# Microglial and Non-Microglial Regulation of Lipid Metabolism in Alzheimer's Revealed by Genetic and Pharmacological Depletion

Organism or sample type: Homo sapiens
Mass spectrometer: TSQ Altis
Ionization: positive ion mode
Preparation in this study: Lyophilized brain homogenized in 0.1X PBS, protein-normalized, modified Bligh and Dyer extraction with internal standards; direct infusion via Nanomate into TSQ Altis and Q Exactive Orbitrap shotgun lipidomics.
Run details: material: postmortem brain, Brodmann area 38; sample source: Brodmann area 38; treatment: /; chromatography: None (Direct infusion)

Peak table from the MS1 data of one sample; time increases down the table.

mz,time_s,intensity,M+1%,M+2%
882.4,390,3.3e5,-,-
938.9,390,3.1e5,-,-
995.3,390,2.8e5,-,-
909.7,390,3.7e5,85,-
851.9,390,3.6e5,-,-
924.4,390,3.3e5,-,-
913.2,391,4.1e5,-,-
879.0,391,3.3e5,-,-
987.4,391,2.9e5,-,-
646.1,392,4.1e5,-,-
868.6,392,3.9e5,-,-
850.3,392,3.8e5,-,-
859.9,392,3.3e5,-,-
956.8,392,3.3e5,-,-
964.1,392,3.2e5,84,-
744.0,392,3.1e5,-,-
953.8,392,3.0e5,-,-
989.5,392,2.6e5,-,-
701.5,393,3.5e5,-,-
852.3,393,3.5e5,-,-
919.1,393,3.2e5,-,-
918.1,393,3.1e5,-,-
662.6,394,3.9e5,-,-
980.7,394,3.6e5,-,-
923.3,394,3.5e5,-,-
994.0,394,3.1e5,-,-
874.0,394,4.1e5,-,-
657.9,394,3.7e5,-,-
831.0,394,3.3e5,-,-
963.1,394,3.3e5,-,-
894.9,394,3.0e5,-,-
960.4,394,2.9e5,-,-
939.1,394,2.9e5,-,-
893.6,394,2.7e5,-,-
899.4,395,4.0e5,-,-
865.4,395,3.9e5,-,-
980.3,395,3.6e5,-,-
912.9,395,3.5e5,-,-
955.5,395,3.0e5,-,-
918.5,395,2.9e5,-,-
933.8,395,2.8e5,-,-
909.4,396,3.7e5,-,-
902.4,398,3.4e5,-,-
831.4,398,3.8e5,-,-
939.9,398,2.9e5,-,-
898.7,399,4.0e5,-,-
969.2,399,2.9e5,-,-
860.3,400,3.8e5,-,-
869.7,400,3.7e5,-,-
628.5,400,3.2e5,-,-
908.2,400,2.8e5,-,-
912.1,400,2.5e5,-,-
981.2,401,3.9e5,-,-
966.8,401,3.9e5,-,-
985.4,401,3.0e5,-,-
912.5,402,3.3e5,-,-
895.4,402,3.1e5,-,-
889.5,402,3.0e5,-,-
909.0,402,3.9e5,-,-
991.5,402,3.5e5,-,-
919.7,402,3.2e5,-,-
941.8,402,3.2e5,-,-
879.7,402,3.1e5,-,-
974.1,402,3.1e5,-,-
958.6,403,3.2e5,-,-
868.8,403,2.8e5,-,-
838.8,403,2.6e5,-,-
893.2,403,2.4e5,-,-
996.5,404,3.6e5,-,-
953.6,404,3.4e5,-,-
922.8,405,3.5e5,-,-
956.1,406,3.2e5,-,-
988.4,406,2.5e5,-,-
983.7,406,2.4e5,-,-
727.4,406,4.0e5,-,-
844.0,406,3.7e5,-,-
966.0,406,3.6e5,-,-
885.4,406,3.4e5,-,-
964.2,406,3.1e5,-,-
952.9,406,2.8e5,-,-
959.7,407,3.9e5,-,-
720.0,407,3.6e5,-,-
954.2,407,3.6e5,-,-
921.5,407,3.4e5,-,-
874.6,408,3.5e5,-,-
918.3,409,3.4e5,-,-
978.2,409,3.4e5,-,-
990.4,409,3.2e5,-,-
879.4,409,3.0e5,-,-
857.9,409,2.5e5,-,-
975.8,410,2.9e5,-,-
920.1,410,2.4e5,-,-
936.2,410,2.2e5,-,-
924.8,410,3.2e5,-,-
907.2,410,2.5e5,-,-
963.5,411,3.2e5,-,-
837.1,412,3.5e5,-,-
895.8,412,3.1e5,-,-
869.3,413,3.3e5,-,-
968.1,413,3.2e5,-,-
893.3,413,2.4e5,-,-
906.1,415,2.9e5,-,-
